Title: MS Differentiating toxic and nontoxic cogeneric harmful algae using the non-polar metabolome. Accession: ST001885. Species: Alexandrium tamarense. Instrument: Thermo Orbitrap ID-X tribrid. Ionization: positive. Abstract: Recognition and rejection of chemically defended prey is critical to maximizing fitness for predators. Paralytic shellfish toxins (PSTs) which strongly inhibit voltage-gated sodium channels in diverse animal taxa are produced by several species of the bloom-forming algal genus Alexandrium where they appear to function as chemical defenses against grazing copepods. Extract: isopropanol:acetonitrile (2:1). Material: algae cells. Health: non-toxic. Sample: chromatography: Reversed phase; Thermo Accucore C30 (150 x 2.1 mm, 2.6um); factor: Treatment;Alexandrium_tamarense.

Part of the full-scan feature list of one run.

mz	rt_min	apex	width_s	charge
506.849	2.34	4.6e5	5	2
868.594	2.34	4.3e5	4	1
485.337	2.34	3.2e5	2	-
816.599	2.34	3.1e5	7	-
436.342	2.34	3.1e5	8	-
734.463	2.34	2.9e5	2	-
910.604	2.35	1.5e6	3	1
938.635	2.35	1.3e6	3	1
728.510	2.35	9.7e5	3	1
734.520	2.35	8.4e5	3	-
805.566	2.35	6.8e5	9	-
354.337	2.35	6.3e5	8	1
335.303	2.35	4.2e5	2	-
776.531	2.35	4.2e5	3	-
589.429	2.35	3.8e5	3	-
706.489	2.35	3.4e5	3	-
932.622	2.35	3.0e5	3	-
994.725	2.35	2.8e5	2	-
802.589	2.35	2.6e5	2	-
862.604	2.36	1.0e6	15	-
400.426	2.36	9.6e5	3	1
846.609	2.36	7.7e5	3	1
880.612	2.36	7.3e5	3	-
950.698	2.36	4.3e5	3	-
414.442	2.36	3.8e5	3	-
966.703	2.37	1.9e6	3	1
431.384	2.37	1.4e6	7	1
720.505	2.37	8.3e5	4	1
836.586	2.37	7.3e5	3	1
545.402	2.37	5.2e5	4	-
831.466	2.37	4.3e5	6	-
906.672	2.37	3.8e5	2	-
776.510	2.37	3.5e5	4	1
473.431	2.37	3.5e5	7	-
849.476	2.37	3.1e5	9	1
429.405	2.37	3.0e5	3	-
980.719	2.38	7.5e5	3	1
881.615	2.38	7.3e5	3	1
714.536	2.38	7.2e5	2	1
758.563	2.38	5.4e5	3	-
862.646	2.38	4.9e5	3	1
906.609	2.38	4.3e5	4	1
917.554	2.38	2.9e5	2	-
501.376	2.38	1.6e6	3	1
899.643	2.38	1.4e6	2	-
714.605	2.38	8.4e5	7	1
818.620	2.38	6.7e5	3	1
792.561	2.38	5.5e5	6	1
668.473	2.38	5.3e5	4	-
374.306	2.38	3.7e5	2	-
753.362	2.38	3.4e5	3	-
843.578	2.38	3.0e5	2	-
800.604	2.38	3.0e5	3	-
852.599	2.38	2.7e5	5	-
452.395	2.39	2.3e6	3	1
846.573	2.39	2.0e6	9	1
864.583	2.39	1.2e6	7	1
831.493	2.39	9.9e5	4	1
844.521	2.39	9.4e5	5	1
670.510	2.39	6.7e5	3	1
962.547	2.39	6.3e5	4	-
800.516	2.39	5.2e5	3	1
748.534	2.39	4.7e5	5	1
376.319	2.39	4.6e5	8	-
841.542	2.39	4.0e5	3	-
826.510	2.39	3.5e5	5	1
731.595	2.39	3.1e5	3	-
738.515	2.39	3.0e5	4	-
1382.053	2.39	2.6e5	3	1
457.350	2.40	2.4e6	3	1
848.588	2.40	1.6e6	9	1
427.195	2.40	1.6e6	3	1
722.520	2.40	7.1e5	3	1
1360.070	2.40	6.8e5	4	1
563.265	2.40	6.3e5	3	1
707.503	2.40	5.4e5	3	-
340.394	2.40	5.2e5	4	-
829.477	2.40	4.8e5	4	-
782.541	2.40	4.6e5	10	-
669.547	2.40	4.5e5	3	-
775.471	2.40	4.3e5	3	-
798.536	2.40	4.2e5	3	1
954.539	2.40	3.9e5	4	1
357.281	2.40	3.8e5	4	-
379.263	2.40	3.7e5	3	-
375.311	2.40	3.6e5	3	-
854.577	2.40	3.4e5	4	-
766.474	2.40	2.8e5	4	-
685.577	2.41	2.5e6	3	-
712.430	2.41	2.2e6	3	1
703.588	2.41	2.2e6	4	-
406.329	2.41	1.9e6	4	-
331.284	2.41	1.7e6	4	1
679.418	2.41	1.5e6	3	1
313.274	2.41	1.4e6	3	1
846.536	2.41	1.4e6	3	1
683.543	2.41	1.0e6	2	1
391.342	2.41	9.9e5	4	1
820.482	2.41	8.0e5	3	1
348.311	2.41	7.7e5	3	-
631.439	2.41	7.4e5	3	-
798.500	2.41	5.4e5	3	-
878.578	2.41	5.1e5	3	-
735.523	2.41	4.9e5	3	-
862.583	2.41	4.6e5	4	1
940.615	2.41	4.1e5	4	1
779.550	2.41	3.3e5	3	-
651.536	2.41	2.7e5	3	-
413.324	2.42	2.2e6	3	1
408.368	2.42	1.9e6	4	1
674.463	2.42	1.8e6	3	1
730.568	2.42	1.2e6	3	1
833.481	2.42	1.1e6	4	1
626.484	2.42	9.5e5	3	1
712.515	2.42	8.8e5	4	-
582.407	2.42	8.3e5	5	-
835.496	2.42	7.6e5	2	1
774.594	2.42	7.6e5	3	1
828.526	2.42	7.5e5	6	1
838.583	2.42	6.0e5	3	1
828.562	2.42	4.3e5	4	1
373.311	2.42	3.8e5	3	-
784.578	2.42	3.0e5	4	1
836.567	2.42	3.0e5	6	1
415.237	2.42	2.8e5	4	-
940.651	2.43	2.2e6	3	1
654.437	2.43	7.5e5	4	1
880.593	2.43	6.9e5	4	1
587.413	2.43	6.2e5	3	-
173.448	2.43	6.0e5	3	-
738.552	2.43	4.7e5	3	-
181.122	2.43	4.2e5	3	-
826.568	2.43	3.6e5	8	-
362.303	2.43	3.1e5	4	-
732.481	2.43	2.8e5	3	-
852.508	2.43	2.7e5	3	-
628.195	2.44	2.5e6	3	1
347.316	2.44	1.6e6	3	1
565.404	2.44	1.5e6	4	1
686.541	2.44	1.5e6	3	1
228.196	2.44	1.5e6	4	1
582.458	2.44	1.0e6	3	1
384.347	2.44	8.6e5	13	-
740.552	2.44	7.1e5	4	1
732.616	2.44	7.0e5	6	1
643.397	2.44	6.8e5	8	1
250.178	2.44	6.6e5	4	-
812.588	2.44	6.6e5	4	1
835.497	2.44	6.3e5	3	1
830.542	2.44	6.2e5	5	1
543.387	2.44	5.3e5	2	-
659.392	2.44	4.9e5	4	1
407.333	2.44	4.6e5	5	-
717.545	2.44	4.4e5	2	-
851.492	2.44	4.2e5	5	1
209.154	2.44	4.0e5	4	-
173.133	2.44	3.8e5	2	-
656.226	2.44	3.7e5	3	-
744.541	2.44	3.6e5	3	1
864.562	2.44	3.5e5	4	1
932.646	2.44	3.4e5	3	-
226.180	2.44	3.4e5	4	-
266.173	2.44	3.3e5	7	-
730.600	2.44	2.9e5	3	-
932.601	2.45	2.1e6	3	1
900.599	2.45	1.9e6	3	1
937.557	2.45	1.8e6	3	1
364.342	2.45	1.4e6	3	-
338.342	2.45	1.0e6	11	1
798.573	2.45	1.0e6	4	1
829.542	2.45	6.5e5	3	-
369.298	2.45	6.4e5	3	-
702.479	2.45	5.1e5	3	-
642.515	2.46	1.9e6	3	1
538.431	2.46	8.9e5	3	1
774.552	2.46	8.6e5	3	1
766.525	2.46	7.7e5	3	1
430.353	2.46	5.9e5	2	-
882.586	2.46	4.9e5	4	1
641.381	2.46	4.8e5	3	1
392.373	2.46	4.4e5	3	-
665.418	2.46	3.9e5	6	1
800.567	2.47	1.7e6	3	1
868.630	2.47	1.1e6	3	1
960.633	2.47	8.5e5	3	1
798.479	2.47	6.3e5	3	1
719.450	2.47	6.0e5	3	1
664.457	2.47	3.8e5	3	-
303.289	2.47	3.6e5	3	-
609.413	2.47	3.2e5	3	-
901.623	2.47	3.2e5	2	-
499.361	2.47	2.9e5	2	-
598.489	2.48	2.5e6	3	1
926.635	2.48	2.3e6	4	1
676.478	2.48	1.4e6	4	1
978.666	2.48	1.4e6	3	1
681.434	2.48	1.1e6	3	1
696.526	2.48	1.0e6	4	1
866.578	2.48	9.3e5	4	1
429.405	2.48	7.0e5	8	1
494.405	2.48	7.0e5	3	1
564.447	2.48	4.4e5	4	1
714.494	2.48	4.2e5	3	-
471.452	2.48	4.1e5	7	1
918.630	2.48	3.8e5	2	-
883.570	2.48	3.7e5	3	-
485.468	2.48	2.6e5	4	-
409.452	2.49	1.8e6	3	1
704.510	2.49	1.7e6	3	1
664.479	2.49	1.1e6	3	1
902.395	2.49	1.0e6	3	1
746.557	2.49	9.5e5	3	1
688.494	2.49	8.9e5	4	1
760.573	2.49	6.6e5	3	1
684.526	2.49	3.6e5	3	-
942.667	2.49	2.7e5	3	1
906.646	2.49	2.6e5	3	-
886.583	2.50	2.8e6	4	1
713.462	2.50	7.6e5	2	1
930.426	2.50	6.8e5	3	1
972.473	2.50	6.6e5	3	1
760.536	2.50	4.6e5	4	1
986.489	2.50	3.6e5	3	1
656.452	2.50	3.4e5	6	-
642.494	2.50	3.3e5	3	-
450.379	2.50	3.3e5	3	-
894.573	2.50	2.7e5	3	1
786.552	2.50	2.2e6	4	1
844.594	2.50	6.8e5	9	1
863.607	2.50	5.0e5	16	-
806.569	2.50	4.9e5	6	-
640.500	2.50	3.8e5	4	-
700.479	2.50	3.6e5	4	-
619.418	2.50	3.0e5	5	-
652.500	2.51	1.1e6	3	1
487.447	2.51	6.0e5	6	-
244.191	2.51	5.2e5	8	-
566.463	2.51	4.5e5	4	1
430.364	2.51	4.5e5	8	1
770.557	2.51	2.7e5	4	-
756.541	2.52	1.4e6	3	1
473.431	2.52	1.4e6	7	1
941.654	2.52	1.1e6	4	-
752.510	2.52	9.4e5	4	1
784.476	2.52	7.7e5	3	1
749.439	2.52	4.7e5	3	1
780.541	2.53	2.8e6	3	1
964.651	2.53	2.3e6	4	1
854.614	2.53	1.9e6	3	1
866.614	2.53	5.0e5	3	1
762.552	2.53	4.4e5	4	1
596.473	2.53	3.8e5	3	-
500.374	2.54	2.0e6	3	1
505.329	2.54	7.9e5	3	1
950.635	2.54	5.8e5	5	1
494.442	2.54	4.4e5	3	1
483.347	2.54	3.8e5	2	-
666.515	2.54	3.0e5	3	1
962.648	2.55	1.2e6	3	1
608.473	2.55	6.8e5	4	1
917.591	2.55	5.9e5	4	1
934.617	2.55	5.8e5	4	1
802.510	2.55	4.1e5	6	-
386.327	2.55	3.7e5	3	-
1110.621	2.55	3.6e5	5	1
716.510	2.55	2.8e5	4	-
645.413	2.56	3.3e5	6	-
414.358	2.56	2.6e5	2	-
714.446	2.57	2.4e6	3	1
882.609	2.57	1.1e6	4	1
312.326	2.57	1.1e6	4	1
405.357	2.57	8.9e5	3	1
450.415	2.57	6.5e5	2	-
522.436	2.57	6.3e5	3	1
628.472	2.57	5.8e5	4	-
934.553	2.57	4.5e5	3	1
629.476	2.57	3.9e5	3	1
471.366	2.57	3.8e5	4	1
660.462	2.57	3.7e5	8	1
881.648	2.57	3.2e5	4	1
492.462	2.57	2.7e5	3	-
744.583	2.57	2.7e5	3	-
422.384	2.58	2.1e6	3	1
802.477	2.58	1.5e6	3	1
830.578	2.58	1.4e6	5	1
427.339	2.58	7.3e5	3	-
922.553	2.58	7.2e5	3	1
730.526	2.58	4.8e5	4	1
841.579	2.58	3.8e5	6	1
863.614	2.58	3.7e5	4	1
700.557	2.58	3.4e5	3	-
790.547	2.58	3.3e5	4	-
992.625	2.58	3.0e5	6	-
642.473	2.58	3.0e5	4	-
658.468	2.58	3.0e5	4	-
840.620	2.58	2.7e5	3	-
974.583	2.59	1.7e6	3	1
848.588	2.59	1.4e6	3	-
754.526	2.59	1.0e6	3	-
702.494	2.59	8.3e5	3	1
1004.719	2.59	7.5e5	4	1
1880.026	2.59	6.0e5	3	1
898.641	2.59	5.6e5	3	1
834.610	2.59	4.5e5	3	1
640.457	2.59	3.1e5	8	1
909.628	2.59	2.8e5	7	-
772.573	2.59	2.8e5	4	1
852.599	2.60	2.1e6	3	1
1875.071	2.60	1.9e6	3	1
972.549	2.60	7.0e5	3	1
605.420	2.60	4.3e5	3	1
311.237	2.60	3.9e5	4	-
902.579	2.60	3.1e5	3	1
1030.646	2.60	2.7e5	3	1
828.547	2.61	7.5e5	3	1
546.437	2.61	5.9e5	3	-
578.406	2.61	5.8e5	3	1
850.529	2.61	5.2e5	2	1
1016.631	2.61	4.4e5	3	1
656.531	2.61	4.1e5	3	-
912.620	2.61	4.0e5	5	1
396.326	2.61	3.5e5	3	-
990.666	2.61	3.4e5	3	1
725.521	2.61	2.8e5	4	-
378.358	2.61	1.3e6	3	1
361.331	2.61	8.7e5	3	1
826.604	2.61	8.6e5	4	1
678.494	2.61	8.3e5	4	1
406.389	2.61	4.5e5	3	-
780.599	2.61	4.4e5	3	-
1018.698	2.61	4.3e5	3	-
415.342	2.61	3.9e5	4	-
706.525	2.61	3.8e5	2	1
681.495	2.61	3.2e5	2	2
802.547	2.61	2.6e5	5	-
436.342	2.62	2.5e6	3	1
478.389	2.62	1.3e6	3	1
478.410	2.62	1.1e6	3	-
643.436	2.62	8.8e5	3	-
871.590	2.62	5.9e5	4	-
492.405	2.62	5.7e5	3	1
414.442	2.62	5.3e5	2	-
896.556	2.62	4.4e5	5	1
683.450	2.62	4.4e5	3	-
612.505	2.62	4.3e5	2	-
769.507	2.62	3.6e5	3	-
564.447	2.62	3.4e5	4	-
748.572	2.62	2.6e5	2	-
363.335	2.63	2.2e6	3	1
413.266	2.63	1.8e6	3	1
848.513	2.63	1.4e6	2	1
455.334	2.63	1.3e6	3	1
869.574	2.63	9.0e5	6	1
753.612	2.63	8.8e5	3	1
385.390	2.63	8.8e5	3	-
826.531	2.63	7.2e5	4	1
874.529	2.63	4.6e5	2	-
450.379	2.63	4.4e5	5	-
988.687	2.63	4.3e5	7	1
767.509	2.63	4.1e5	2	-
786.594	2.63	3.9e5	2	-
383.313	2.63	3.5e5	3	-
703.680	2.64	1.5e6	2	1
789.636	2.64	8.6e5	3	1
702.214	2.64	7.0e5	2	1
343.263	2.64	6.2e5	2	-
811.576	2.64	5.9e5	3	-
877.543	2.64	3.4e5	3	1
812.605	2.64	3.1e5	7	-
746.484	2.64	2.9e5	3	-
317.305	2.64	2.8e5	3	-
726.494	2.64	2.7e5	4	-
1884.057	2.65	9.5e5	6	-
880.594	2.65	6.4e5	4	-
1018.646	2.66	1.1e6	4	1
1032.662	2.66	1.0e6	5	1
704.510	2.66	9.3e5	6	1
769.489	2.66	7.6e5	4	-
818.578	2.66	6.2e5	6	-
931.542	2.66	6.0e5	4	-
853.578	2.66	4.5e5	4	-
742.568	2.66	3.0e5	9	-
1022.693	2.66	2.7e5	9	-
1709.011	2.67	6.1e5	4	1
755.521	2.67	5.9e5	3	1
1804.074	2.67	5.1e5	3	-
786.516	2.67	4.2e5	4	1
1051.828	2.67	4.0e5	3	1
922.560	2.67	3.7e5	6	-
789.571	2.68	2.8e6	4	-
607.436	2.68	1.5e6	4	1
733.465	2.68	1.4e6	5	1
1879.603	2.68	1.2e6	3	1
890.605	2.68	1.0e6	15	-
798.588	2.68	9.8e5	6	1
976.651	2.68	9.0e5	4	-
868.570	2.68	7.9e5	6	-
333.242	2.68	7.8e5	4	-
708.484	2.68	6.5e5	7	1
524.452	2.68	5.5e5	2	-
